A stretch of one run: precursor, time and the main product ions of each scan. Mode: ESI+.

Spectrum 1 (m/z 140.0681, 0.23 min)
strong (>30%): 100.0244 140.0682 74.0968 116.9656
medium (5-30%): 118.0350 82.0141 112.9668 80.9454 117.9455 55.9459 116.9724 111.9684 130.9774 114.0892

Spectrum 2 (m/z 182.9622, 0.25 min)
strong (>30%): 162.9939 134.9989 153.0096
medium (5-30%): 172.9779 116.9883 163.9948 144.9831 135.9998 158.9715
weak (<5%): 176.9830 154.0108 98.9778 105.0033 173.9793

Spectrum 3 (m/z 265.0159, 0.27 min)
strong (>30%): 112.8957
medium (5-30%): 158.9966 98.9753 122.0712 144.9807 177.0072 162.9916 116.9860 122.9243
weak (<5%): 205.0018 144.0478 82.9447 114.8933 80.9479

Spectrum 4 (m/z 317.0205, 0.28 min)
strong (>30%): 229.0047 214.9628
medium (5-30%): 241.0042 247.0158 230.0064 112.8955 196.9527 96.9216 154.9413 214.9872 172.9523 259.0174 228.9839 196.8770

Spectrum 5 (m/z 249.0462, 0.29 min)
strong (>30%): 147.0139 189.0244 129.0033 143.0190 161.0296
medium (5-30%): 249.0460 159.0141 119.0189 112.8957 177.0248 101.0083 190.0260 134.0327 207.0347

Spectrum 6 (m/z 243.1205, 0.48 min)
strong (>30%): 243.1196
medium (5-30%): 127.0500 224.1555
weak (<5%): 111.8415 108.0524 116.9823 117.9570

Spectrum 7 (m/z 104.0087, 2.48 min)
strong (>30%): 97.0077
medium (5-30%): 78.9973 60.9870 99.0034
weak (<5%): 58.0656

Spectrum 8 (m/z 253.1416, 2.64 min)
strong (>30%): 253.1414
medium (5-30%): 231.0539 213.0439 249.0666 235.1325 159.0795 186.8627
weak (<5%): 57.9461

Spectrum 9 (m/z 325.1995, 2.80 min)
strong (>30%): 325.1989 164.0711 182.0809
medium (5-30%): 260.8017 219.1676 119.9391 136.0748 117.9477 79.9228 61.9590

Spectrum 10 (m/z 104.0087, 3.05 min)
strong (>30%): 97.0077
medium (5-30%): 78.9973 60.9869 99.0033
weak (<5%): 58.0657

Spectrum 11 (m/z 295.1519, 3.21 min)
strong (>30%): 295.1517 201.0544 277.0853
medium (5-30%): 253.0860 267.1008 173.0601 211.0754 121.0287 277.1400 249.0911 123.8494 225.0917
weak (<5%): 62.0304 197.0600

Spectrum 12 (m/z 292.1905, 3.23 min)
strong (>30%): 292.1908
medium (5-30%): 247.0756 265.0858 230.1539 237.0918 275.0704
weak (<5%): 245.0693 227.0603 163.0990

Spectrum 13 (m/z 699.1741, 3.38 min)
strong (>30%): 369.0648 387.0755 343.0850 325.0746
medium (5-30%): 249.0438 370.0681 388.0790 299.0967 361.1747
weak (<5%): 267.0555 586.0724 344.0877 231.0334 176.1433

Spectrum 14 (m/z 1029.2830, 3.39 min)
strong (>30%): 369.0648 387.0755 343.0869 325.0750
medium (5-30%): 370.0666 533.1826 819.4865 609.9459 613.5325 255.8108 835.7477 113.1508 739.2010 165.9191

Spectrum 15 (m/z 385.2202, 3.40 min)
strong (>30%): 385.2188
medium (5-30%): 367.0261 339.0323 367.2092 349.0161
weak (<5%): 152.1898 94.0848

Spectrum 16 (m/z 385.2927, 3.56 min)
strong (>30%): 385.2925
weak (<5%): 66.0396

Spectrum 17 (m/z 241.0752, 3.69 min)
strong (>30%): 241.0739
medium (5-30%): 185.0485 223.0650 203.0592 56.9653 147.0446 199.0762 117.9987

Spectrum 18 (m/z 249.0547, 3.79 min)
strong (>30%): 249.0550
medium (5-30%): 231.1015 95.0852 119.0854

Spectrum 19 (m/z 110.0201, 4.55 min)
strong (>30%): 87.0042
medium (5-30%): 77.9990 96.0093 67.0546 72.9374
weak (<5%): 86.0065 81.0701 55.0548 90.9476 105.0031 79.0546

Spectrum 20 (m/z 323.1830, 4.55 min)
strong (>30%): 323.1830
medium (5-30%): 123.1175 222.1885 91.8701 231.2782 303.8058 266.7935

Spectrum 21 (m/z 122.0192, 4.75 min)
strong (>30%): 79.0181 122.0193 88.0233
medium (5-30%): 56.9653 70.0129 72.9375 97.0077 90.9477
weak (<5%): 100.0244 93.0701 79.0545 99.0033 105.0702 61.0077

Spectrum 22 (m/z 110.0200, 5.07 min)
strong (>30%): 87.0042
medium (5-30%): 77.9990 67.0546 96.0093
weak (<5%): 81.0703 72.9375 90.9479 86.0065 105.0035 79.0545 67.9352 88.0043

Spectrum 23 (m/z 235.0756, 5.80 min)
strong (>30%): 235.0755
medium (5-30%): 84.9599 192.0903 201.0965 230.9550 212.9466
weak (<5%): 222.8727 137.9540 201.2229 94.0907 55.9996

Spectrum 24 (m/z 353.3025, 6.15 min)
strong (>30%): 353.3031
medium (5-30%): 61.9085

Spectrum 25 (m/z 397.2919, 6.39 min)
strong (>30%): 397.2931
medium (5-30%): 179.0388
weak (<5%): 167.8453 216.7627 183.8402

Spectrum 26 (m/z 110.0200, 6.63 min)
strong (>30%): 87.0042
medium (5-30%): 77.9990 96.0094
weak (<5%): 72.9375 97.0096 67.0546 88.0044 90.9478 86.0065 81.0702

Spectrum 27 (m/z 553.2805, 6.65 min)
strong (>30%): 553.2800
medium (5-30%): 523.2719 211.0540 421.1484
weak (<5%): 185.0439 91.9158

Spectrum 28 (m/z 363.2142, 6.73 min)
strong (>30%): 363.2142
medium (5-30%): 90.9768 158.9640
weak (<5%): 234.0253 101.9634

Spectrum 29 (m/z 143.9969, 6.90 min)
strong (>30%): 84.9599 79.0181 122.0193 121.9663 88.0233
medium (5-30%): 70.0130 102.9705 56.9653 62.9295 120.9649 134.0127
weak (<5%): 119.9502 139.1713 103.9558

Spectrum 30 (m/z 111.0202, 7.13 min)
strong (>30%): 87.0042 88.0044
medium (5-30%): 77.9990 97.0095 89.0022 96.0094 70.9421 72.9375
weak (<5%): 69.0702 93.0701 55.0547 98.0072 90.9477 83.0605

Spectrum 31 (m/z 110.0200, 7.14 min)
strong (>30%): 87.0042
medium (5-30%): 77.9990 96.0093 88.0043
weak (<5%): 97.0097 86.0065 67.0547 72.9375 90.9479 74.9979 81.0700

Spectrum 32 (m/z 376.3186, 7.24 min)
strong (>30%): 376.3186
medium (5-30%): 89.0597 71.0859 57.0704 60.0227
weak (<5%): 85.1012 187.0718 55.0256 52.8926

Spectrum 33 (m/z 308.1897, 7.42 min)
strong (>30%): 285.1738 303.1842
medium (5-30%): 56.9653 286.1773 160.1409

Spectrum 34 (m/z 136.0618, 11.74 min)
strong (>30%): 136.0619
weak (<5%): 95.0607

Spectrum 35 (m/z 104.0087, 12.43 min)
strong (>30%): 97.0078
medium (5-30%): 78.9973 60.9870 99.0033
weak (<5%): 84.9600

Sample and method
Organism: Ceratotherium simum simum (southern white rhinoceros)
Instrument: Q Exactive
Study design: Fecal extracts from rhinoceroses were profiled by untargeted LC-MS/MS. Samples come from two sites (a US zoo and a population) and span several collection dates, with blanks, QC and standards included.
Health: healthy
Material: feces
Extract: methanol-water (1:1)
Method: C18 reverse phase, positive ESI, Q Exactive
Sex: male
Data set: SD Zoo - Rhino fecal samples 2019
Repository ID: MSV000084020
